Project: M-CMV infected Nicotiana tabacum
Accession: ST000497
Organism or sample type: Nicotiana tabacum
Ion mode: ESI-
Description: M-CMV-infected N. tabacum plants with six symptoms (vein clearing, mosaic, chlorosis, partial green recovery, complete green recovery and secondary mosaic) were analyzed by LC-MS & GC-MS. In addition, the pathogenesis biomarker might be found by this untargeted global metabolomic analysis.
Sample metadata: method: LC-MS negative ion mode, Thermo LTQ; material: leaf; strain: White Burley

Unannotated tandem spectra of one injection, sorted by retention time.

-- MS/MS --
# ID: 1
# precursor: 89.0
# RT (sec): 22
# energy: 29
| mz | relative abundance |
| :-: | :-: |
| 88.7 | 1.00 |
| 87.9 | 0.08 |

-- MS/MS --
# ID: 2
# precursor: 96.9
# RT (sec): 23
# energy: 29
| mz | relative abundance |
| :-: | :-: |
| 96.7 | 1.00 |
| 52.7 | 0.03 |

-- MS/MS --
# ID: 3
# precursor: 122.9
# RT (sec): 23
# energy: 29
| mz | relative abundance |
| :-: | :-: |
| 122.8 | 1.00 |
| 104.8 | 0.04 |
| 103.9 | 0.03 |
| 95.9 | 0.02 |
| 93.9 | 0.02 |
| 91.9 | 0.02 |
| 79.0 | 0.03 |
| 77.7 | 0.03 |
| 59.8 | 0.10 |

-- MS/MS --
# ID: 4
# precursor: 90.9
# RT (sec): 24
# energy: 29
| mz | relative abundance |
| :-: | :-: |
| 90.8 | 1.00 |
| 88.9 | 0.01 |

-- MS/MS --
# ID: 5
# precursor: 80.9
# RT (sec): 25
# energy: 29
| mz | relative abundance |
| :-: | :-: |
| 80.6 | 1.00 |

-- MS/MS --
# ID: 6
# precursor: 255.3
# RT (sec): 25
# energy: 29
| mz | relative abundance |
| :-: | :-: |
| 255.2 | 1.00 |
| 245.4 | 0.12 |
| 241.9 | 0.04 |
| 239.2 | 0.01 |
| 238.5 | 0.08 |
| 237.1 | 0.24 |
| 236.0 | 0.30 |
| 234.3 | 0.04 |
| 227.2 | 0.05 |
| 211.2 | 0.03 |
| 210.3 | 0.02 |
| 199.0 | 0.02 |
| 191.9 | 0.03 |
| 191.0 | 0.01 |
| 155.1 | 0.02 |

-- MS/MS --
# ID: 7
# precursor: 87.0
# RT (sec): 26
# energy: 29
| mz | relative abundance |
| :-: | :-: |
| 86.8 | 1.00 |
| 85.8 | 0.06 |

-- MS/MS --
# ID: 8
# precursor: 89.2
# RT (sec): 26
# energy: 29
| mz | relative abundance |
| :-: | :-: |
| 59.0 | 1.00 |

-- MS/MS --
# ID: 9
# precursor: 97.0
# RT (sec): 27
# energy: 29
| mz | relative abundance |
| :-: | :-: |
| 96.7 | 1.00 |
| 52.7 | 0.03 |

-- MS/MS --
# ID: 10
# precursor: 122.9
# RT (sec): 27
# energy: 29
| mz | relative abundance |
| :-: | :-: |
| 122.9 | 1.00 |
| 105.8 | 0.03 |
| 104.9 | 0.09 |
| 103.7 | 0.06 |
| 102.9 | 0.01 |
| 93.9 | 0.02 |
| 77.9 | 0.10 |
| 73.9 | 0.05 |
| 58.7 | 0.04 |

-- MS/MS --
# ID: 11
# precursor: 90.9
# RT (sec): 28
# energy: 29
| mz | relative abundance |
| :-: | :-: |
| 90.7 | 1.00 |
| 88.8 | 0.02 |

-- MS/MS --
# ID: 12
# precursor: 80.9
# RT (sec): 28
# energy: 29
| mz | relative abundance |
| :-: | :-: |
| 80.7 | 1.00 |

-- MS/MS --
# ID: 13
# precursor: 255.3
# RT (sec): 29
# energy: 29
| mz | relative abundance |
| :-: | :-: |
| 255.3 | 1.00 |
| 253.6 | 0.03 |
| 241.8 | 0.05 |
| 240.1 | 0.05 |
| 238.1 | 0.15 |
| 237.1 | 0.75 |
| 234.4 | 0.09 |
| 230.8 | 0.12 |
| 213.0 | 0.04 |
| 212.2 | 0.11 |
| 211.2 | 0.15 |
| 210.0 | 0.05 |
| 202.9 | 0.08 |
| 193.0 | 0.04 |
| 171.1 | 0.09 |
| 168.2 | 0.14 |
| 165.0 | 0.11 |
| 140.8 | 0.05 |
| 134.8 | 0.03 |
| 115.8 | 0.04 |

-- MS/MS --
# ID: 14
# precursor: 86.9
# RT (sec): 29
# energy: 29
| mz | relative abundance |
| :-: | :-: |
| 86.8 | 1.00 |
| 85.9 | 0.09 |

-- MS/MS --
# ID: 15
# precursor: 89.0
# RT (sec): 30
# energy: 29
| mz | relative abundance |
| :-: | :-: |
| 88.7 | 1.00 |
| 58.9 | 0.01 |

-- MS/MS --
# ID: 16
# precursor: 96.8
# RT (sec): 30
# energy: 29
| mz | relative abundance |
| :-: | :-: |
| 96.6 | 1.00 |
| 52.7 | 0.03 |

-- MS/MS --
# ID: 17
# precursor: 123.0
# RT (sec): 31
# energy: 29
| mz | relative abundance |
| :-: | :-: |
| 122.9 | 1.00 |
| 104.8 | 0.13 |
| 103.6 | 0.10 |
| 93.8 | 0.03 |
| 79.7 | 0.03 |
| 78.8 | 0.06 |
| 78.0 | 0.04 |
| 61.9 | 0.03 |
| 60.9 | 0.02 |
| 58.9 | 0.04 |

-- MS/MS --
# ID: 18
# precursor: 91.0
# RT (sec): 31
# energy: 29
| mz | relative abundance |
| :-: | :-: |
| 90.9 | 1.00 |
| 88.9 | 0.02 |

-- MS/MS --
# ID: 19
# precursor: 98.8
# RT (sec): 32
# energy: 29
| mz | relative abundance |
| :-: | :-: |
| 98.8 | 1.00 |
| 54.7 | 0.05 |

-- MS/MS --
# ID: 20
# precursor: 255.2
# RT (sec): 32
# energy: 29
| mz | relative abundance |
| :-: | :-: |
| 255.4 | 1.00 |
| 239.1 | 0.08 |
| 237.1 | 0.26 |
| 236.0 | 0.02 |
| 234.4 | 0.04 |
| 227.2 | 0.09 |
| 224.3 | 0.02 |
| 216.2 | 0.04 |
| 212.1 | 0.08 |
| 211.0 | 0.16 |
| 209.9 | 0.11 |
| 194.9 | 0.08 |
| 192.9 | 0.03 |
| 192.0 | 0.02 |
| 183.1 | 0.02 |
| 179.3 | 0.03 |
| 167.0 | 0.09 |
| 165.8 | 0.02 |
| 158.9 | 0.04 |
| 128.8 | 0.02 |
| 127.8 | 0.12 |
| 126.7 | 0.02 |
| 88.8 | 0.03 |

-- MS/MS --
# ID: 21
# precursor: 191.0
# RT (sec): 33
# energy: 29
| mz | relative abundance |
| :-: | :-: |
| 172.7 | 0.24 |
| 128.9 | 0.01 |
| 110.9 | 1.00 |

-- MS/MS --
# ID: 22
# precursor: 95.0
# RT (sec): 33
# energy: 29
| mz | relative abundance |
| :-: | :-: |
| 94.7 | 1.00 |
| 85.8 | 0.07 |
| 63.8 | 0.04 |
| 58.7 | 0.06 |

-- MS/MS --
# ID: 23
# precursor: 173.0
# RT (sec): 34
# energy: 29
| mz | relative abundance |
| :-: | :-: |
| 128.9 | 1.00 |
| 110.9 | 0.53 |
| 84.8 | 0.03 |

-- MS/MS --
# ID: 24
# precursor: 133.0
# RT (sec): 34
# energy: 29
| mz | relative abundance |
| :-: | :-: |
| 132.7 | 1.00 |
| 114.9 | 0.13 |
| 86.9 | 0.01 |
| 70.9 | 0.01 |

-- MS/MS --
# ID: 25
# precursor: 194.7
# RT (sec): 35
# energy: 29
| mz | relative abundance |
| :-: | :-: |
| 132.8 | 0.15 |
| 96.7 | 1.00 |

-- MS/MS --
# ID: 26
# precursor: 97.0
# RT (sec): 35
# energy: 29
| mz | relative abundance |
| :-: | :-: |
| 96.7 | 1.00 |
| 79.1 | 0.01 |

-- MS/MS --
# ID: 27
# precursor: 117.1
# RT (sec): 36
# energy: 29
| mz | relative abundance |
| :-: | :-: |
| 116.8 | 1.00 |
| 99.0 | 0.01 |
| 88.9 | 0.01 |
| 72.9 | 0.01 |
| 71.9 | 0.01 |

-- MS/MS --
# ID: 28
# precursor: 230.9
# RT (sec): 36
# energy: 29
| mz | relative abundance |
| :-: | :-: |
| 132.8 | 0.19 |
| 96.8 | 1.00 |

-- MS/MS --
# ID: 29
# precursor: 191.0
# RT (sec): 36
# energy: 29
| mz | relative abundance |
| :-: | :-: |
| 172.8 | 0.33 |
| 146.9 | 0.02 |
| 130.7 | 0.01 |
| 128.8 | 0.03 |
| 110.8 | 1.00 |

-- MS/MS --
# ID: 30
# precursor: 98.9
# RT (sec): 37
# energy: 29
| mz | relative abundance |
| :-: | :-: |
| 98.8 | 1.00 |
| 54.8 | 0.02 |
